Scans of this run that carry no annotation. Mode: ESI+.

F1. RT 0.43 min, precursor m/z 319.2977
57.0703	100
45.0344	67
89.0607	67
139.0125	67
41.0397	33
71.0833	33
85.1042	33
90.0341	33
110.9848	33
115.0379	33
150.1430	33
157.0503	33
166.9135	33
185.0475	33
239.0549	33
249.2746	33
260.0389	33
263.0230	33
294.0078	33
203.2038	29
205.8286	29
209.7730	29
211.9055	29
212.0569	29
213.9439	29
214.1413	29
216.1738	29
217.0405	29
218.8517	29
222.9666	29
226.9928	29
227.7514	29
228.7451	29
230.8735	29
231.1554	29
232.0558	29

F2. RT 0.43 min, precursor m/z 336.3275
45.0335	100
89.0607	73
95.0851	57
69.0715	46
57.0745	37
83.0848	37
67.0565	27
71.0892	27
81.0693	27
85.1055	27
93.0704	27
133.0902	27
97.1047	18
99.1203	18
105.0739	18
107.0873	18
109.1022	18
113.1330	18
119.0916	18
151.1002	18
163.1529	18
263.0959	18
55.0521	9
63.0455	9
73.0698	9
86.0676	9
100.0853	9
111.0677	9
121.0999	9
122.1088	9
125.1040	9
135.1213	9
136.0655	9
138.1042	9
138.9942	9
139.1086	9

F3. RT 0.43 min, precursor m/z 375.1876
263.0549	100
319.1160	100
57.0724	50
227.0754	50
280.9883	50
357.0905	50
65.0067	25
105.0710	25
106.8925	25
125.0427	25
152.0675	25
163.1314	25
187.1506	25
213.0814	25
218.2658	25
243.7605	25
283.0251	25
291.8502	25
297.2627	25
298.1526	25
328.6712	25
375.1925	25
247.9959	21
248.2195	21
248.9906	21
249.9673	21
250.8324	21
251.0684	21
251.1709	21
265.9187	21
266.0219	21
267.8795	21
272.7061	21
274.6940	21
275.7268	21
276.2171	21

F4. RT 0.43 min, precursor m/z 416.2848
151.1002	100
89.0607	77
133.0902	35
45.0344	20
85.1016	20
263.0595	20
319.2968	20
57.0724	13
71.0856	13
73.0626	13
113.1330	13
129.0646	13
169.1981	13
82.0657	7
111.0426	7
135.0298	7
147.0712	7
166.0685	7
168.1960	7
171.0330	7
260.9666	7
319.1160	7
353.1497	7
267.9531	6
268.8994	6
271.9570	6
272.3187	6
273.1588	6
273.8840	6
304.3433	6
310.0183	6
314.0848	6
314.9222	6
317.2859	6
318.6718	6
318.8549	6

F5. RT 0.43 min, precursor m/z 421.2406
341.2768	100
69.0727	11
43.0572	6
71.0880	6
84.9591	6
85.1042	6
89.0872	6
125.9858	6
141.9072	6
151.0916	6
155.0874	6
175.8245	6
184.1825	6
237.0838	6
263.1347	6
318.6968	6
319.2867	6
321.8508	6
322.1206	6
372.1281	6
379.3635	6
393.4577	6
403.4726	6
268.9778	5
270.8711	5
272.0798	5
273.1937	5
275.7478	5
275.9276	5
276.8154	5
280.9601	5
319.9852	5
320.8053	5
324.3997	5
324.9391	5
326.2197	5

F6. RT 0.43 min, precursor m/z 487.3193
375.1816	100
431.2466	19
319.1260	15
57.0724	5
487.3220	4
263.0618	2

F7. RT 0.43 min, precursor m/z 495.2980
375.1898	100
351.1717	55
431.2495	31
253.2018	30
319.1260	17
69.0715	13
97.0687	8
143.0933	8
336.3051	8
413.3333	8
415.2928	8
477.3005	8
57.0692	4
73.0650	4
87.0470	4
99.0868	4
105.8706	4
109.1022	4
115.0771	4
121.0782	4
125.8533	4
135.1180	4
147.1172	4
154.8407	4
159.1176	4
160.9043	4
167.1315	4
169.1068	4
181.1264	4
184.8315	4
188.9487	4
234.7676	4
250.7412	4
271.2020	4
282.2596	4
291.8958	4

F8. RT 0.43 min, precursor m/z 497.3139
353.1867	100
497.3128	23
255.2207	21
69.0715	17
161.1432	17
97.0673	13
115.0771	13
41.0415	9
167.0588	9
285.2756	9
352.1758	9
397.3253	9
417.3000	9
451.5384	9
43.0176	4
49.9221	4
73.0686	4
95.0549	4
119.0885	4
121.1107	4
123.1265	4
125.0993	4
133.0999	4
142.1232	4
143.0916	4
147.1172	4
149.1321	4
157.0855	4
163.1547	4
175.1561	4
190.1134	4
195.9948	4
201.1695	4
203.1898	4
216.0643	4
236.0247	4

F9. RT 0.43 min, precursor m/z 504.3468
431.2495	100
375.1870	91
487.3189	58
407.3578	5
319.1285	5
57.0692	4

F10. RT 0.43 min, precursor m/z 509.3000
431.2495	100
375.1925	73
487.3189	41
509.3062	21
138.9926	7
215.2244	7
319.1260	7
365.1907	7
429.3371	7
453.2183	7
54.9042	3
85.9191	3
89.0633	3
121.1092	3
211.0451	3
216.2399	3
247.2882	3
257.2431	3
275.9859	3
317.0957	3
323.8203	3
378.2038	3
392.2070	3
407.3776	3
410.0028	3
429.7944	3
464.0137	3
469.2962	3
475.5582	3
497.9148	3
498.5798	3
504.9767	3
366.9869	3
367.1027	3
367.2885	3
370.7089	3

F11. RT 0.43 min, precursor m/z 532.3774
435.3890	100
239.1549	61
143.0227	51
89.0620	36
133.0886	31
85.1029	25
151.1002	25
285.2899	25
105.0033	19
329.2218	19
71.0844	12
109.1066	12
127.1495	12
177.1239	12
246.1800	12
329.3238	12
487.3313	12
144.1054	6
161.0362	6
169.1981	6
180.2121	6
195.1202	6
197.2382	6
221.1488	6
238.0759	6
266.2970	6
323.6636	6
345.2293	6
351.8963	6
356.8701	6
365.4082	6
368.9252	6
375.1843	6
391.3614	6
405.4567	6
431.2349	6

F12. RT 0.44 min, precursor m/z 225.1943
71.0495	100
97.0611	100
105.0268	100
109.0921	100
75.0452	50
82.0556	50
83.0810	50
85.0627	50
95.0585	50
96.0765	50
127.0173	50
152.0186	50
169.0818	50
189.1687	50
200.9135	50
139.1155	43
141.8388	43
146.8991	43
148.1331	43
149.1697	43
150.8082	43
151.0516	43
152.1486	43
154.8788	43
165.0621	43
165.9805	43
169.9930	43
170.1213	43
172.8006	43
174.9185	43
180.0161	43
180.1726	43
181.1473	43
185.8147	43
197.9368	43
198.1761	43

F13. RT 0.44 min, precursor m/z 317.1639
147.0849	100
205.0390	75
57.0756	56
261.0892	56
65.0497	19
67.0553	19
75.0630	19
97.0091	19
109.0332	19
119.0900	19
121.0643	19
123.0860	19
149.1047	19
151.1296	19
190.0863	19
191.1380	19
197.0409	19
219.1034	19
257.1507	19
302.1285	19
220.0050	16
221.1259	16
221.2742	16
222.9792	16
225.0469	16
225.9163	16
228.7983	16
229.7665	16
230.1714	16
233.0760	16
233.7438	16
236.0636	16
236.2731	16
237.1488	16
241.1324	16
249.7319	16

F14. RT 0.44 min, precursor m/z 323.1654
79.0548	100
81.0744	100
83.0912	100
85.0679	100
125.1008	100
314.2890	100
53.0457	50
55.0563	50
57.0703	50
63.0422	50
67.0599	50
69.0762	50
93.0677	50
95.0892	50
97.0673	50
101.0634	50
105.0768	50
109.0729	50
111.0915	50
113.0419	50
118.9812	50
121.1107	50
123.0798	50
127.0798	50
129.0806	50
135.1164	50
139.1119	50
143.0563	50
147.0831	50
149.1373	50
167.8645	50
207.1878	50
210.0397	50
223.9877	50
225.2093	50
233.0803	50

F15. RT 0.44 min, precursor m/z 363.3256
89.0633	100
123.0595	100
133.0870	100
45.0344	50
68.0046	50
71.0880	50
85.1055	50
100.8629	50
107.0786	50
109.1037	50
113.1151	50
126.0552	50
203.0957	50
226.8256	50
240.8553	50
280.1856	50
282.7840	50
286.1593	50
317.8619	50
343.3205	50
347.4262	50
361.3950	50
241.0255	43
241.2721	43
242.7675	43
243.2276	43
243.9690	43
245.7502	43
246.0125	43
246.9016	43
247.0253	43
247.9959	43
266.2419	43
269.1207	43
269.3213	43
272.2073	43

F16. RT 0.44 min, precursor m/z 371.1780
129.0582	100
101.0634	44
263.0253	44
371.1799	44
55.0553	26
57.0713	26
71.0892	26
277.0446	26
43.0554	17
69.0715	17
73.0506	17
83.0873	17
111.0515	17
267.0153	17
287.1206	17
41.0442	9
59.0524	9
62.9730	9
67.0576	9
109.9626	9
113.1360	9
115.0590	9
138.0019	9
147.0627	9
155.0052	9
170.0364	9
185.0437	9
197.0547	9
232.9902	9
250.0251	9
261.0393	9
262.0416	9
272.0984	9
288.1121	9
290.0954	9
293.8439	9

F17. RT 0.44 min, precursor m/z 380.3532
89.0620	100
71.0880	28
195.1280	28
45.0354	19
57.0724	19
69.0751	19
85.1055	19
109.1037	19
111.0515	19
133.0918	19
151.1002	19
177.8766	19
279.0975	19
101.9484	9
129.0582	9
170.1611	9
177.1220	9
213.9356	9
256.1128	9
286.8182	9
334.0846	9
363.3051	9
371.1799	9
240.8117	8
243.8855	8
246.0632	8
248.2859	8
249.8829	8
250.8347	8
251.0595	8
252.8329	8
256.7452	8
257.0403	8
259.9188	8
260.1885	8
263.0253	8

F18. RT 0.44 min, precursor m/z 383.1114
261.0302	100
289.0670	17
355.0750	10
273.1031	5
153.0047	4
169.0702	4
274.1120	4
301.1302	4
109.0288	3
141.0714	3
197.0744	3
271.0770	3
302.1407	3
115.0575	2
137.0624	2
143.1555	2
179.0519	2
180.0612	2
181.0716	2
189.0743	2
245.1008	2
255.0837	2
257.1078	2
261.9187	2

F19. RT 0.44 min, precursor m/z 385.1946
261.0325	100
263.0344	68
383.1119	68
262.0370	41
109.0303	27
155.0017	27
257.2273	27
273.1101	27
289.0575	27
302.1334	27
355.0723	27
357.0851	27
59.0373	14
69.0704	14
105.0725	14
119.0854	14
143.1252	14
153.0117	14
159.1212	14
161.1825	14
176.9388	14
197.0646	14
199.0463	14
204.7695	14
205.1155	14
244.0634	14
245.0612	14
252.0759	14
257.1056	14
274.1166	14
275.1088	14
287.1396	14
291.0489	14
301.1327	14
304.1129	14
306.1505	14

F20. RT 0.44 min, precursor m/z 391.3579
149.0257	100
57.0713	12
71.0892	6
89.0620	6
126.0584	6
167.0443	6
271.2159	6
45.0344	3
67.0565	3
85.1042	3
109.1169	3
111.1211	3
135.9705	3
183.0912	3
211.1492	3
229.1640	3
262.0211	3
263.0549	3
271.9802	3
304.3016	3
334.1925	3
351.1296	3
357.0878	3
385.0950	3
385.3653	3
247.2507	3
250.9215	3
252.1161	3
252.2969	3
256.8150	3
257.7640	3
258.1229	3
258.8482	3
265.0646	3
274.6963	3
280.6963	3

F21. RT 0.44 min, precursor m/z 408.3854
85.1055	100
133.0870	67
330.1813	67
45.0344	33
57.0713	33
71.0868	33
81.0756	33
89.0633	33
130.8767	33
146.9928	33
149.0360	33
271.2089	33
327.2867	33
390.2417	33
258.0732	29
259.9369	29
260.9076	29
262.7792	29
263.9994	29
274.9223	29
276.0256	29
277.7491	29
277.8639	29
278.1451	29
293.9957	29
295.9919	29
303.0183	29
304.0614	29
305.2487	29
307.7435	29
308.3503	29
309.9762	29
312.9873	29
313.1962	29
316.1154	29
317.8895	29

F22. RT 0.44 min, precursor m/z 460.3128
89.0607	100
195.1280	99
363.3238	83
133.0886	36
177.1183	36
151.0985	22
169.2000	22
45.0410	14
249.1126	14
43.0397	7
57.0692	7
71.0892	7
85.1042	7
97.1033	7
99.1245	7
113.1420	7
170.0767	7
197.0231	7
201.1576	7
213.2353	7
227.0542	7
257.2589	7
264.9754	7
288.0620	7
301.2741	7
305.1013	7
316.3629	7
319.2917	7
337.1148	7
337.9953	7
348.1627	7
388.3562	7
403.2468	7
424.3315	7
434.8408	7
299.3696	6

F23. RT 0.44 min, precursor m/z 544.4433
89.0620	100
527.4222	100
177.1314	67
195.1261	67
214.1433	67
363.3319	67
449.4444	67
125.1307	33
133.0951	33
137.0624	33
175.1022	33
197.8031	33
231.1811	33
257.2566	33
287.3540	33
289.2654	33
294.2126	33
328.6916	33
333.2939	33
471.3321	33
527.0898	33
374.9258	29
375.9360	29
378.0480	29
379.7797	29
382.8726	29
384.4306	29
387.1302	29
387.6724	29
387.7886	29
392.2098	29
393.1344	29
394.0963	29
394.7746	29
395.9342	29
396.6896	29

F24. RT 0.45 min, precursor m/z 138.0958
65.0325	100
69.0466	100
75.8728	100
80.0252	100
93.0374	100
95.0503	100
97.0334	100
107.0207	100
108.0686	100
110.0866	100
118.9533	100
120.0240	100
121.0361	100
133.0616	100
44.9465	86
48.0334	86
53.9537	86
54.9190	86
56.0295	86
56.9930	86
58.9898	86
63.0253	86
64.8909	86
66.0279	86
67.0193	86
69.9827	86
71.9789	86
75.0513	86
76.9255	86
107.8539	86
108.8926	86
109.0672	86
110.9968	86
112.0282	86
113.0195	86
114.8630	86

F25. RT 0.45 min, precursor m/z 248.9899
62.9853	100
59.0491	40
93.0731	40
95.0851	40
129.0327	40
41.0406	20
67.0542	20
105.0624	20
110.0688	20
133.1632	20
134.0176	20
148.0426	20
161.1040	20
169.0282	20
170.1189	20
177.0827	20
205.2625	20
224.7729	20
45.0260	17
45.9930	17
49.0187	17
164.8519	17
165.8711	17
166.7991	17
173.0625	17
174.8085	17
175.8785	17
176.0482	17
177.9160	17
178.0716	17
180.2159	17
180.9733	17
186.9469	17
187.9359	17
189.0530	17
189.1999	17

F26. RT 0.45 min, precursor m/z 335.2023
57.0703	100
67.0588	80
95.0864	80
109.1051	80
69.0704	60
71.0844	60
81.0744	60
85.1068	60
97.1047	60
101.0634	60
149.1373	60
40.9165	40
55.0594	40
83.0860	40
107.0946	40
121.1030	40
168.7962	40
43.0535	20
51.9764	20
60.0447	20
79.0573	20
83.9993	20
93.0758	20
99.0854	20
111.0840	20
115.0846	20
123.1172	20
125.0993	20
127.0528	20
129.0087	20
131.0134	20
135.1278	20
139.1119	20
142.1400	20
149.0240	20
163.1493	20

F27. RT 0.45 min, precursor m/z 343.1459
54.0339	100
64.0291	100
67.9004	100
69.0307	100
70.1032	100
81.0680	100
95.0878	100
123.0564	100
149.0275	100
149.9330	100
161.1414	100
180.9676	100
189.7706	100
195.2341	100
200.0946	100
246.1382	100
281.9291	100
287.8617	100
311.8174	100
214.8761	86
216.9577	86
218.0562	86
218.9120	86
223.1240	86
225.0827	86
226.1699	86
226.9801	86
248.1354	86
249.7163	86
251.1508	86
251.8752	86
252.9424	86
254.9805	86
256.1263	86
258.0732	86
260.7827	86

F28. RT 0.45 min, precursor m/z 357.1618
107.0524	100
136.0655	67
317.3310	67
59.0491	33
69.0680	33
100.0066	33
101.0804	33
169.1415	33
191.0641	33
192.1360	33
194.2006	33
212.7492	33
223.9687	33
259.7217	33
268.0221	33
283.3396	33
287.1206	33
287.8974	33
292.7633	33
322.0172	33
342.9274	33
343.9171	33
234.0705	29
235.0498	29
236.2752	29
237.8591	29
238.7943	29
239.7616	29
265.8752	29
266.0356	29
266.7673	29
267.8312	29
269.3006	29
273.0590	29
275.0016	29
275.8972	29

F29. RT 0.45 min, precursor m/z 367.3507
145.1059	100
367.3504	100
83.0886	80
95.0864	80
147.1189	80
159.1194	80
173.1383	80
81.0718	60
123.1187	60
133.1064	60
176.1526	60
244.1622	60
67.0565	40
69.0739	40
71.0856	40
77.0423	40
97.1033	40
105.0811	40
109.1081	40
119.0839	40
121.1045	40
157.1066	40
190.0960	40
199.1554	40
227.1898	40
241.1978	40
299.2748	40
325.3040	40
137.1332	20
142.9286	20
149.1390	20
163.1493	20
171.1194	20
176.8173	20
185.1354	20
212.1142	20

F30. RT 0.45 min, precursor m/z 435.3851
89.0607	100
98.9595	100
111.1196	100
147.1172	100
188.0534	100
204.0361	100
206.1049	100
221.8725	100
226.8615	100
233.9608	100
242.9011	100
244.1556	100
274.9526	100
279.7224	100
286.3353	100
335.8027	100
355.2577	100
367.3612	100
383.9568	100
415.9231	100
417.7020	100
417.8284	100
278.8275	86
279.2102	86
280.0445	86
280.2632	86
329.7984	86
329.9821	86
330.2222	86
331.2803	86
331.7025	86
331.9329	86
333.2015	86
333.7944	86
337.1587	86
337.2722	86

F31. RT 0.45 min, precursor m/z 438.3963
89.0673	100
133.0935	100
214.9379	100
239.1636	100
288.8377	100
40.9552	50
45.0344	50
71.0868	50
85.1042	50
91.0237	50
98.0640	50
114.9339	50
154.1664	50
163.1852	50
171.1286	50
178.1879	50
178.8376	50
205.9153	50
227.0712	50
228.8280	50
261.0188	50
299.1800	50
308.1849	50
336.1737	50
343.8389	50
347.1381	50
358.2812	50
372.0034	50
384.7862	50
392.8669	50
397.1124	50
409.1837	50
409.9117	50
416.7490	50
429.8993	50
436.6626	50

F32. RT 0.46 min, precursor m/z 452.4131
89.0647	100
57.0724	67
124.1235	67
133.0886	67
162.0740	67
51.9076	33
55.9221	33
71.0904	33
85.0990	33
97.0493	33
99.1189	33
127.9844	33
136.0639	33
141.1615	33
147.0661	33
149.0292	33
153.0847	33
160.1724	33
172.7872	33
177.1127	33
212.8824	33
222.1469	33
224.0171	33
229.1236	33
239.1636	33
268.2476	33
271.2506	33
283.2663	33
287.0396	33
304.0859	33
323.8128	33
346.6644	33
349.0627	33
353.2316	33
368.9603	33
378.7069	33

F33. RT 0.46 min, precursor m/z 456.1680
288.9978	100
303.0233	100
317.0306	100
345.0726	100
346.0732	100
430.8818	100
87.0430	50
114.0017	50
131.9593	50
138.9710	50
144.9857	50
151.0605	50
154.0495	50
157.0432	50
182.8612	50
209.1770	50
209.9949	50
216.7817	50
222.0757	50
236.9821	50
240.9993	50
264.1045	50
270.7740	50
271.7600	50
287.0063	50
287.9690	50
303.9119	50
308.7379	50
314.1122	50
318.0248	50
335.4062	50
344.0266	50
346.2301	50
351.1559	50
353.8182	50
359.0531	50

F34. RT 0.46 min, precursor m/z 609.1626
609.1589	100
446.9630	35
473.9964	35
63.0634	12
141.1599	12
159.1176	12
163.9365	12
188.0785	12
188.1787	12
189.0182	12
234.8452	12
292.1240	12
301.7402	12
358.9066	12
366.9734	12
370.4519	12
387.1247	12
388.1014	12
398.7468	12
429.3342	12
457.0800	12
465.8470	12
529.4091	12
558.5926	12
563.8329	12
568.7491	12
591.5051	12
592.1649	12
433.1398	10
435.4359	10
435.7145	10
437.0356	10
437.4441	10
438.6619	10
439.1418	10
440.2262	10

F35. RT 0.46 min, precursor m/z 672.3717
655.3373	100
599.2756	18
543.2214	4
547.4912	4
609.1832	4

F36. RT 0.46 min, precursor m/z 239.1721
56.9060	100
75.0062	100
95.0612	100
107.8539	100
112.9433	100
117.0269	100
123.0434	100
137.0283	100
140.0935	100
165.0603	100
169.1129	100
183.0531	100
192.8647	100
196.7700	100
227.9761	100
156.1546	86
156.8261	86
157.8061	86
158.0658	86
158.9504	86
160.0508	86
162.2003	86
167.1231	86
169.0124	86
172.0606	86
174.1147	86
175.8565	86
176.1417	86
176.8026	86
177.9443	86
179.9652	86
180.1236	86
182.2137	86
185.1506	86
186.8391	86
223.9014	86

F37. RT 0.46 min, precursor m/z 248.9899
62.9819	100
123.0579	27
152.0761	27
59.0502	14
71.9056	14
110.0644	14
112.0459	14
116.0667	14
125.9890	14
129.0407	14
136.0557	14
138.0679	14
147.0252	14
150.0018	14
207.0381	14
210.2353	14
234.2447	14
237.0470	14
245.2548	14
48.9704	12
52.9792	12
167.0552	12
169.0282	12
170.0694	12
173.0089	12
173.7862	12
173.9789	12
174.1161	12
176.1769	12
178.1879	12
179.0481	12
181.1075	12
184.1272	12
186.0717	12
187.0526	12
189.0202	12

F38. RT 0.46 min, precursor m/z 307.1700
69.0704	100
55.0542	54
83.0886	42
107.0873	41
81.0731	39
95.0892	38
135.1213	38
97.1047	33
85.0640	32
57.0703	30
121.1045	28
67.0553	26
93.0704	25
71.0489	21
109.1037	19
79.0573	16
101.0620	16
41.0397	13
43.0563	13
115.0771	13
87.0470	10
99.0826	10
123.1219	10
149.1373	10
209.1994	10
227.2109	10
73.0710	6
91.0532	6
111.0840	6
113.0942	6
125.1071	6
153.1299	6
163.1511	6
191.1826	6
196.9699	6
223.9814	6

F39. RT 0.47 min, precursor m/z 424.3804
89.0607	100
133.0854	45
67.0588	30
69.0704	30
81.0756	30
45.0344	15
54.0184	15
57.0756	15
60.0915	15
71.0904	15
95.0878	15
106.0717	15
107.0844	15
109.1037	15
111.0840	15
113.1121	15
122.0048	15
123.1172	15
139.1218	15
147.0167	15
151.0985	15
158.8129	15
177.1108	15
183.2206	15
195.1241	15
239.1592	15
243.8504	15
257.9152	15
265.9669	15
286.2473	15
324.1264	15
331.0604	15
344.1256	15
359.7378	15
360.0951	15
368.4206	15

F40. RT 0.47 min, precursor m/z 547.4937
521.8020	100
547.4912	100
135.1197	50
62.0475	25
76.9461	25
79.0548	25
93.0704	25
107.0844	25
115.0485	25
168.1723	25
173.0884	25
193.0117	25
244.1731	25
249.7163	25
307.0437	25
312.0011	25
385.9283	25
387.7388	25
410.7145	25
432.8474	25
436.2017	25
468.3955	25
472.0311	25
495.4373	25
502.0691	25
521.6255	25
532.0023	25
534.7905	25
404.6675	21
406.2013	21
406.4789	21
407.2415	21
408.3994	21
411.3784	21
411.8375	21
412.2939	21

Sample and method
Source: Homo sapiens
Mass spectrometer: ABI Sciex 6600 TripleTOF
Study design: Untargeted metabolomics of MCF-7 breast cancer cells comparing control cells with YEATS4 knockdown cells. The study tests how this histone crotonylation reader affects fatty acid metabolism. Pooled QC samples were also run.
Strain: MCF-7
Material: breast cancer cells
Genotype: wild type
Sample: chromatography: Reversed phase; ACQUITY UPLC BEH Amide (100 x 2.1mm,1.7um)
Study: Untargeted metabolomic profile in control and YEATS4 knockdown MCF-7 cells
